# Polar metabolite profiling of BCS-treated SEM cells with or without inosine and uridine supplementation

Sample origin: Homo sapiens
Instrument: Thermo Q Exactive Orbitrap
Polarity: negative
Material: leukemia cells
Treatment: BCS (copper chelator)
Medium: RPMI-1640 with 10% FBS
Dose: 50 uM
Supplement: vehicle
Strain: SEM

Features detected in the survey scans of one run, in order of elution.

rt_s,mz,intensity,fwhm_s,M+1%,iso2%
93,241.145,2.2e4,24,-,-
93,353.200,2.0e4,19,-,-
93,177.042,1.8e4,8,-,-
94,132.058,7.9e4,5,-,-
94,148.053,5.8e4,7,-,-
94,136.053,5.3e4,11,-,-
94,134.037,5.0e4,6,-,-
94,141.022,4.4e4,85,-,-
94,122.037,3.6e4,17,-,-
94,120.058,3.5e4,31,-,-
94,130.042,2.8e4,10,-,-
94,213.150,2.6e4,94,-,-
94,133.042,2.5e4,12,-,-
94,162.068,2.4e4,10,-,-
94,150.068,2.4e4,14,-,-
94,151.053,2.3e4,37,-,-
94,139.053,1.9e4,13,-,-
94,328.925,1.8e4,7,-,-
95,106.042,2.0e5,8,-,-
95,92.025,3.3e4,26,-,-
95,111.058,3.0e4,7,-,-
95,97.041,2.5e4,48,-,-
95,110.037,2.4e4,11,-,-
95,167.059,2.4e4,39,-,-
95,430.974,2.0e4,11,-,-
96,180.031,2.4e4,11,-,-
96,215.129,2.0e4,26,-,-
96,299.202,2.0e4,40,-,-
96,302.928,1.9e4,16,-,-
98,173.047,3.0e4,53,-,-
98,199.008,2.9e4,58,-,-
99,790.941,5.5e4,37,-,-
99,249.150,2.8e4,75,-,-
100,163.063,3.1e4,49,-,-
100,121.053,2.9e4,14,-,-
100,118.043,2.3e4,8,-,-
100,155.987,1.8e4,16,-,-
101,124.053,3.8e4,35,-,-
101,167.018,3.4e4,70,-,-
101,207.140,2.1e4,34,-,-
